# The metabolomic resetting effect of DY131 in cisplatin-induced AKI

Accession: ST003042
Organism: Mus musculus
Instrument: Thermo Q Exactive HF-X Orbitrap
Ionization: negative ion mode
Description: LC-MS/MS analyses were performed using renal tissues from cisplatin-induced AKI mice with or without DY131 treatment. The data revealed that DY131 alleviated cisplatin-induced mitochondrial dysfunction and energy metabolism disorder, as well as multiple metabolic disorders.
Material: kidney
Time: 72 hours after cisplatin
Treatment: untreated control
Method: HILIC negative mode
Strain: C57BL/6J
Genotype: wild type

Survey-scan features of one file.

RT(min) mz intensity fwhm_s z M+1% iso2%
7.90 197.894 2.7e4 9 - - -
7.90 241.059 2.2e4 8 - - -
7.92 196.894 2.0e5 10 - - -
7.92 314.905 8.4e4 9 - - -
7.92 661.072 7.9e4 5 - - -
7.92 271.999 5.3e4 4 - - -
7.92 610.798 2.8e4 6 - - -
7.92 162.055 2.2e4 24 - - -
7.93 292.922 2.2e5 9 - - -
7.93 512.822 1.0e5 6 - - -
7.93 334.880 9.7e4 9 - - -
7.93 268.982 7.9e4 7 - - -
7.93 278.949 7.5e4 8 - - -
7.93 412.882 5.2e4 9 - - -
7.93 185.081 2.9e4 5 - - -
7.93 316.868 2.8e4 5 - - -
7.95 190.035 6.1e4 4 - - -
7.95 102.055 3.6e4 7 - - -
7.97 234.941 9.3e4 5 - - -
7.97 294.962 8.7e4 5 - - -
7.97 158.924 6.9e4 10 - - -
7.97 350.999 6.0e4 4 - - -
7.97 157.122 6.0e4 26 - - -
7.97 276.004 4.5e4 15 - - -
7.98 196.037 1.5e5 12 - - -
7.98 254.913 8.2e4 9 - - -
7.98 114.055 5.6e4 17 - - -
7.98 122.975 3.7e4 23 - - -
8.00 223.986 5.9e4 5 - - -
8.01 132.029 1.6e5 5 - - -
8.03 438.019 1.1e5 5 - - -
8.03 102.018 3.9e4 148 - - -
8.04 259.022 2.0e5 5 - - -
8.04 322.957 1.9e5 4 - - -
8.04 153.006 1.0e5 4 - - -
8.04 360.035 6.4e4 6 - - -
8.04 217.119 5.7e4 6 - - -
8.04 317.146 3.6e4 11 - - -
8.06 275.088 1.4e5 6 - - -
8.06 156.990 1.2e5 137 - - -
8.06 281.031 9.5e4 4 - - -
8.06 292.946 8.4e4 6 - - -
8.06 326.988 5.2e4 11 - - -
8.06 259.970 4.9e4 8 - - -
8.06 219.977 3.0e4 7 - - -
8.06 80.962 3.0e4 21 - - -
8.08 254.900 1.9e5 7 - - -
8.08 224.980 5.9e4 5 - - -
8.08 217.988 4.4e4 6 - - -
8.08 361.066 2.9e4 9 - - -
8.08 222.014 2.7e4 5 - - -
8.09 232.952 1.5e5 10 - - -
8.09 289.033 1.1e5 7 - - -
8.09 244.969 6.3e4 6 - - -
8.09 114.018 4.6e4 10 - - -
8.09 442.016 4.1e4 7 - - -
8.09 467.151 2.8e4 8 - - -
8.11 271.022 6.7e4 6 - - -
8.11 312.918 6.6e4 12 - - -
8.11 337.055 4.8e4 4 - - -
8.11 135.044 4.5e4 173 - - -
8.12 288.120 2.1e5 5 - - -
8.12 233.957 1.3e5 5 - - -
8.12 303.130 9.5e4 4 - - -
8.12 214.941 5.7e4 12 - - -
8.12 318.094 3.7e4 5 - - -
8.12 324.973 2.6e4 8 - - -
8.14 334.880 3.6e4 9 - - -
8.15 210.016 2.7e4 5 - - -
8.15 282.952 2.7e4 6 - - -
8.17 260.124 1.2e5 10 - - -
8.17 462.065 9.2e4 4 - - -
8.17 274.104 6.0e4 5 - - -
8.17 212.032 3.5e4 9 - - -
8.17 392.963 1.9e4 5 - - -
8.19 158.992 1.1e5 6 - - -
8.19 306.962 8.7e4 6 - - -
8.19 577.009 8.0e4 5 - - -
8.19 414.846 2.2e4 7 - - -
8.20 350.951 1.7e5 4 - - -
8.20 98.955 1.2e5 15 - - -
8.20 402.995 6.2e4 4 - - -
8.20 212.979 3.3e4 5 - - -
8.22 218.946 1.7e5 6 - - -
8.22 441.031 1.6e5 6 - - -
8.22 423.022 6.0e4 7 - - -
8.22 439.017 3.3e4 16 - - -
8.22 293.978 2.3e4 5 - - -
8.23 258.001 6.2e4 4 - - -
8.23 284.267 1.7e4 6 - - -
8.25 398.052 1.1e5 5 - - -
8.25 245.006 8.5e4 5 - - -
8.25 640.141 5.7e4 5 - - -
8.25 368.059 2.7e4 7 - - -
8.25 274.140 1.7e4 6 - - -
8.26 203.102 7.6e4 6 - - -
8.26 427.538 4.9e4 4 - - -
8.26 192.022 2.6e4 10 - - -
8.26 378.012 2.4e4 7 - - -
8.28 122.984 8.3e4 7 - - -
8.28 400.028 5.4e4 4 - - -
8.28 561.078 1.9e4 5 - - -
8.28 268.973 1.9e4 6 - - -
8.29 280.035 1.9e5 9 - - -
8.29 160.910 2.0e4 16 - - -
8.29 475.989 1.7e4 11 - - -
8.29 463.102 1.7e4 6 - - -
8.31 361.019 4.5e4 4 - - -
8.31 195.050 3.7e4 8 - - -
8.32 317.182 1.1e5 6 - - -
8.32 336.062 4.1e4 4 - - -
8.32 282.251 2.0e4 18 - - -
8.32 104.034 1.4e4 24 - - -
8.34 92.974 1.2e4 7 - - -
8.36 217.943 1.1e5 3 - - -
8.36 394.977 9.3e4 5 - - -
8.37 376.030 1.4e5 5 - - -
8.39 383.997 1.9e5 4 - - -
8.39 406.542 1.1e5 4 - - -
8.39 324.517 4.2e4 4 - - -
8.39 563.008 3.9e4 3 - - -
8.39 118.040 3.0e4 77 - - -
8.39 269.212 2.1e4 15 - - -
8.39 312.855 1.3e4 7 - - -
8.40 370.967 1.8e5 4 - - -
8.40 175.991 2.9e4 19 - - -
8.42 198.917 1.6e4 10 - - -
8.43 264.952 4.3e4 4 - - -
8.43 150.055 1.9e4 14 - - -
8.45 226.995 6.2e4 7 - - -
8.45 442.052 4.5e4 5 - - -
8.45 576.026 3.5e4 5 - - -
8.46 259.022 2.1e5 3 - - -
8.46 547.999 1.4e5 4 - - -
8.46 505.988 4.2e4 5 - - -
8.46 270.002 2.2e4 8 - - -
8.48 312.918 5.9e4 5 - - -
8.48 408.957 3.3e4 5 - - -
8.48 299.064 1.5e4 6 - - -
8.48 214.941 1.3e4 6 - - -
8.48 284.267 1.3e4 7 - - -
8.50 423.030 2.0e4 5 - - -
8.50 226.012 1.5e4 7 - - -
8.51 193.038 1.0e5 10 - - -
8.51 353.002 9.5e4 4 - - -
8.51 173.081 3.5e4 46 - - -
8.51 233.154 2.7e4 90 - - -
8.51 274.140 1.7e4 6 - - -
8.53 258.985 2.2e5 5 - - -
8.53 377.014 9.8e4 4 - - -
8.53 245.086 4.3e4 7 - - -
8.53 483.125 1.9e4 6 - - -
8.53 301.965 1.6e4 7 - - -
8.53 280.236 1.5e4 12 - - -
8.54 263.041 5.7e4 9 - - -
8.54 339.036 4.8e4 9 - - -
8.54 145.049 4.1e4 52 - - -
8.54 169.086 1.1e4 8 - - -
8.56 462.066 3.3e4 3 - - -
8.56 361.018 2.3e4 17 - - -
8.57 207.050 1.4e4 27 - - -
8.59 455.995 2.7e4 5 - - -
8.59 134.893 2.0e4 6 - - -
8.60 563.992 7.2e4 4 - - -
8.60 392.071 5.7e4 6 - - -
8.60 426.022 4.9e4 9 - - -
8.60 281.493 4.7e4 4 - - -
8.62 146.024 2.7e4 11 - - -
8.62 212.980 2.7e4 10 - - -
8.64 319.994 2.1e4 18 - - -
8.64 248.973 1.4e4 13 - - -
8.65 108.044 1.3e4 6 - - -
8.65 180.066 1.3e4 6 - - -
8.67 210.972 5.2e4 46 - - -
8.67 268.973 1.6e4 8 - - -
8.67 104.034 1.4e4 6 - - -
8.68 197.894 2.5e4 10 - - -
8.68 306.857 2.1e4 84 - - -
8.68 123.055 1.8e4 8 - - -
8.68 308.854 1.6e4 11 - - -
8.68 197.092 1.5e4 8 - - -
8.68 348.902 1.2e4 7 - - -
8.70 186.964 9.7e4 33 - - -
8.70 199.133 1.6e4 10 - - -
8.70 442.051 1.6e4 8 - - -
8.72 334.879 3.8e4 15 - - -
8.72 269.942 1.5e4 10 - - -
8.73 196.894 1.8e5 24 - - -
8.73 254.913 1.4e5 23 - - -
8.73 274.872 4.4e4 21 - - -
8.73 209.975 1.7e4 11 - - -
8.75 236.902 6.1e4 21 - - -
8.75 314.880 5.3e4 20 - - -
8.75 296.869 1.7e4 9 - - -
8.78 186.112 1.8e4 51 - - -
8.81 131.081 9.8e4 4 - - -
8.81 430.003 5.4e4 4 - - -
8.81 330.000 1.5e4 16 - - -
8.81 117.927 1.2e4 5 - - -
8.81 126.903 9.5e3 8 - - -
